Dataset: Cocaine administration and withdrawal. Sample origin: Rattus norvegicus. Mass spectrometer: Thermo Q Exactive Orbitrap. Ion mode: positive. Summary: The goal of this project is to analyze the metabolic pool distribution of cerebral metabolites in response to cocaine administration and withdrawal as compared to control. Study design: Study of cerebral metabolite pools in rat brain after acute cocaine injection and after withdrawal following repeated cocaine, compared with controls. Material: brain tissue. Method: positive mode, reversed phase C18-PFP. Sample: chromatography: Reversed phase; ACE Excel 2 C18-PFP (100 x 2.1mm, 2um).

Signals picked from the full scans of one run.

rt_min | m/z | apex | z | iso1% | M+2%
0.76 | 488.1 | 3.1e4 | - | - | -
0.77 | 266.1 | 1.3e5 | 1 | 22 | -
0.77 | 238.1 | 1.2e5 | - | - | -
0.77 | 235.2 | 6.8e4 | - | - | -
0.77 | 154.1 | 5.9e4 | - | - | -
0.77 | 220.1 | 4.1e4 | - | - | -
0.77 | 596.7 | 3.6e4 | 1 | 34 | 20
0.77 | 343.2 | 3.1e4 | - | - | -
0.78 | 311.2 | 9.4e4 | 1 | 24 | 11
0.78 | 189.2 | 6.4e4 | - | - | -
0.78 | 400.1 | 3.7e4 | - | - | -
0.79 | 369.9 | 4.4e4 | - | - | -
0.79 | 314.9 | 3.3e4 | - | - | -
0.79 | 251.2 | 3.3e4 | - | - | -
0.79 | 255.0 | 1.2e5 | - | - | -
0.79 | 508.2 | 8.6e4 | - | - | -
0.79 | 525.1 | 8.5e4 | - | - | -
0.79 | 562.1 | 6.3e4 | 1 | 24 | -
0.79 | 352.9 | 6.3e4 | 1 | 18 | 15
0.79 | 491.8 | 4.2e4 | 1 | 27 | 20
0.80 | 775.8 | 1.2e5 | 1 | 38 | 10
0.80 | 309.1 | 5.3e4 | - | - | -
0.80 | 757.9 | 5.3e4 | - | - | -
0.80 | 155.2 | 3.9e4 | - | - | -
0.80 | 428.8 | 5.2e4 | - | - | -
0.81 | 679.0 | 6.9e4 | 1 | 33 | -
0.81 | 184.4 | 6.9e4 | - | - | -
0.81 | 372.0 | 3.2e4 | - | - | -
0.82 | 171.2 | 8.9e4 | - | - | -
0.82 | 203.1 | 8.8e4 | - | - | -
0.82 | 276.3 | 5.6e4 | - | - | -
0.82 | 325.1 | 5.2e4 | - | - | -
0.82 | 486.1 | 4.8e4 | - | - | -
0.82 | 365.3 | 4.7e4 | 1 | 23 | -
0.82 | 577.4 | 4.2e4 | - | - | -
0.82 | 594.0 | 3.8e4 | 1 | 40 | -
0.82 | 342.9 | 3.6e4 | - | - | -
0.82 | 564.8 | 3.5e4 | 1 | 58 | -
0.82 | 602.9 | 8.8e4 | 1 | 24 | 16
0.82 | 672.0 | 4.3e4 | 1 | 30 | -
0.82 | 217.1 | 3.4e4 | - | - | -
0.83 | 809.9 | 7.1e4 | 1 | 57 | -
0.83 | 473.1 | 4.2e4 | - | - | -
0.83 | 322.9 | 3.2e4 | - | - | -
0.85 | 123.1 | 1.4e5 | - | - | -
0.85 | 192.1 | 7.3e4 | - | - | -
0.85 | 212.2 | 5.1e4 | - | - | -
0.85 | 295.1 | 3.1e4 | - | - | -
0.86 | 391.1 | 3.3e4 | 1 | 28 | -
0.86 | 166.1 | 3.3e4 | - | - | -
0.87 | 321.9 | 5.5e4 | - | - | -
0.87 | 196.1 | 3.1e4 | - | - | -
0.87 | 130.2 | 6.8e4 | - | - | -
0.88 | 351.2 | 6.7e4 | 1 | 24 | 27
0.88 | 764.5 | 4.7e4 | - | - | -
0.89 | 129.2 | 9.8e4 | - | - | -
0.89 | 648.8 | 8.7e4 | 1 | 20 | -
0.89 | 89.3 | 3.3e4 | - | - | -
0.89 | 683.2 | 9.4e4 | - | - | -
0.89 | 180.1 | 6.6e4 | - | - | -
0.89 | 764.8 | 6.1e4 | - | - | -
0.89 | 720.0 | 3.7e4 | - | - | -
0.89 | 693.7 | 3.4e4 | 1 | 54 | -
0.90 | 267.1 | 8.1e4 | 1 | 17 | -
0.90 | 114.2 | 8.0e4 | - | - | -
0.90 | 143.2 | 3.6e4 | - | - | -
0.91 | 249.2 | 9.7e4 | 1 | 17 | -
0.91 | 212.2 | 3.2e4 | - | - | -
0.92 | 434.0 | 1.3e5 | 1 | 19 | 7
0.92 | 416.8 | 6.4e4 | 1 | 14 | -
0.92 | 391.1 | 4.8e4 | - | - | -
0.92 | 139.2 | 3.8e4 | - | - | -
0.93 | 257.1 | 1.2e5 | 1 | 19 | -
0.93 | 194.2 | 4.6e4 | - | - | -
0.93 | 256.2 | 5.3e4 | - | - | -
0.93 | 348.2 | 4.9e4 | 1 | 18 | -
0.93 | 141.2 | 4.4e4 | - | - | -
0.93 | 231.2 | 3.8e4 | - | - | -
0.94 | 260.2 | 3.5e4 | - | - | -
0.95 | 210.0 | 9.9e4 | - | - | -
0.95 | 534.0 | 9.0e4 | 1 | 14 | -
0.95 | 456.0 | 5.2e4 | - | - | -
0.95 | 720.0 | 4.8e4 | - | - | -
0.95 | 247.2 | 4.3e4 | - | - | -
0.95 | 521.9 | 4.3e4 | - | - | -
0.95 | 177.2 | 3.2e4 | - | - | -
0.96 | 521.5 | 3.8e4 | - | - | -
0.97 | 360.6 | 1.2e5 | - | - | -
0.97 | 209.2 | 4.2e4 | - | - | -
0.97 | 112.2 | 3.4e4 | - | - | -
0.98 | 311.8 | 5.8e4 | - | - | -
0.98 | 265.1 | 5.1e4 | - | - | -
0.98 | 388.9 | 5.1e4 | 1 | 36 | -
0.98 | 360.1 | 4.0e4 | - | - | -
0.98 | 263.0 | 3.2e4 | - | - | -
0.99 | 261.9 | 7.2e4 | - | - | -
0.99 | 233.0 | 6.3e4 | - | - | -
0.99 | 425.1 | 5.0e4 | 1 | 20 | -
0.99 | 212.1 | 4.3e4 | - | - | -
1.00 | 242.7 | 7.4e4 | - | - | -
1.00 | 157.1 | 4.8e4 | - | - | -
1.00 | 484.2 | 3.6e4 | 1 | 20 | -
1.00 | 219.1 | 1.4e5 | 1 | 21 | -
1.00 | 946.1 | 1.0e5 | - | - | -
1.00 | 261.3 | 3.1e4 | - | - | -
1.01 | 286.1 | 4.9e4 | - | - | -
1.01 | 837.5 | 4.6e4 | - | - | -
1.01 | 648.7 | 4.6e4 | - | - | -
1.01 | 855.6 | 3.6e4 | - | - | -
1.01 | 148.1 | 7.3e4 | - | - | -
1.01 | 882.1 | 6.2e4 | 1 | 38 | 11
1.01 | 849.0 | 3.9e4 | - | - | -
1.01 | 164.1 | 3.7e4 | - | - | -
1.01 | 274.0 | 3.3e4 | - | - | -
1.02 | 845.3 | 1.4e5 | - | - | -
1.02 | 225.0 | 4.9e4 | - | - | -
1.04 | 127.2 | 5.3e4 | - | - | -
1.04 | 117.2 | 4.6e4 | - | - | -
1.04 | 810.9 | 9.1e4 | - | - | -
1.04 | 454.2 | 7.2e4 | 1 | 23 | -
1.04 | 641.7 | 5.4e4 | 1 | 53 | -
1.05 | 167.1 | 1.1e5 | - | - | -
1.06 | 227.4 | 5.7e4 | - | - | -
1.06 | 242.2 | 3.9e4 | - | - | -
1.07 | 279.8 | 8.5e4 | - | - | -
1.07 | 168.1 | 6.3e4 | - | - | -
1.07 | 229.9 | 4.8e4 | - | - | -
1.07 | 204.1 | 4.5e4 | - | - | -
1.08 | 109.1 | 9.8e4 | - | - | -
1.08 | 108.2 | 9.0e4 | - | - | -
1.08 | 203.2 | 8.4e4 | - | - | -
1.08 | 313.9 | 4.3e4 | - | - | -
1.08 | 192.2 | 3.4e4 | - | - | -
1.09 | 352.9 | 9.0e4 | - | - | -
1.09 | 371.0 | 4.0e4 | - | - | -
1.09 | 926.9 | 3.8e4 | - | - | -
1.09 | 927.7 | 3.8e4 | - | - | -
1.09 | 936.9 | 3.5e4 | - | - | -
1.09 | 417.2 | 3.4e4 | 1 | 33 | -
1.09 | 178.1 | 3.1e4 | - | - | -
1.09 | 185.1 | 1.5e5 | - | - | -
1.09 | 840.8 | 8.2e4 | - | - | -
1.09 | 839.9 | 7.6e4 | - | - | -
1.09 | 933.3 | 7.6e4 | 1 | 34 | -
1.09 | 369.7 | 5.7e4 | - | - | -
1.09 | 996.1 | 5.0e4 | - | - | -
1.09 | 503.2 | 4.7e4 | - | - | -
1.09 | 193.1 | 3.1e4 | - | - | -
1.10 | 327.8 | 8.6e4 | - | - | -
1.10 | 839.4 | 4.5e4 | - | - | -
1.10 | 981.1 | 4.5e4 | - | - | -
1.10 | 924.9 | 4.2e4 | - | - | -
1.10 | 841.3 | 3.9e4 | 1 | 24 | -
1.11 | 107.2 | 1.4e5 | - | - | -
1.11 | 992.2 | 1.2e5 | - | - | -
1.11 | 136.2 | 8.1e4 | - | - | -
1.11 | 213.0 | 6.5e4 | - | - | -
1.11 | 838.2 | 5.2e4 | - | - | -
1.11 | 671.8 | 5.1e4 | - | - | -
1.11 | 916.8 | 4.2e4 | 1 | 61 | -
1.11 | 908.0 | 3.5e4 | - | - | -
1.11 | 992.8 | 1.4e5 | 1 | 40 | 11
1.11 | 304.1 | 1.1e5 | - | - | -
1.11 | 656.4 | 1.0e5 | 1 | 57 | -
1.11 | 916.0 | 3.2e4 | - | - | -
1.12 | 485.5 | 1.1e5 | 1 | 18 | -
1.12 | 488.1 | 9.8e4 | - | - | -
1.12 | 133.2 | 6.3e4 | - | - | -
1.12 | 982.3 | 5.6e4 | 1 | 66 | -
1.12 | 898.4 | 5.2e4 | - | - | -
1.12 | 897.3 | 4.5e4 | - | - | -
1.12 | 900.2 | 3.6e4 | 1 | 89 | -
1.12 | 701.2 | 3.4e4 | 1 | 28 | -
1.12 | 300.8 | 1.2e5 | - | - | -
1.12 | 345.7 | 4.3e4 | 1 | 24 | -
1.12 | 970.9 | 3.6e4 | 1 | 73 | -
1.13 | 316.8 | 1.2e5 | 1 | 23 | 23
1.13 | 261.2 | 1.0e5 | - | - | -
1.13 | 286.0 | 9.9e4 | 1 | 24 | -
1.13 | 454.1 | 8.0e4 | 1 | 23 | 17
1.13 | 296.5 | 5.6e4 | - | - | -
1.13 | 293.9 | 5.5e4 | - | - | -
1.13 | 333.9 | 4.4e4 | - | - | -
1.14 | 250.1 | 1.4e5 | 1 | 29 | 21
1.14 | 262.2 | 6.2e4 | 1 | 25 | 24
1.14 | 289.0 | 5.5e4 | 1 | 20 | -
1.14 | 215.2 | 5.3e4 | - | - | -
1.14 | 677.8 | 4.2e4 | 1 | 41 | -
1.14 | 497.6 | 4.1e4 | - | - | -
1.14 | 333.2 | 3.1e4 | - | - | -
1.14 | 375.4 | 3.1e4 | - | - | -
1.14 | 209.1 | 3.1e4 | - | - | -
1.14 | 273.0 | 1.3e5 | 1 | 23 | 16
1.14 | 990.3 | 8.1e4 | - | - | -
1.14 | 258.1 | 7.8e4 | - | - | -
1.14 | 224.1 | 6.2e4 | - | - | -
1.14 | 350.0 | 4.0e4 | - | - | -
1.14 | 189.2 | 3.8e4 | - | - | -
1.16 | 80.3 | 4.5e4 | - | - | -
1.16 | 194.2 | 4.3e4 | - | - | -
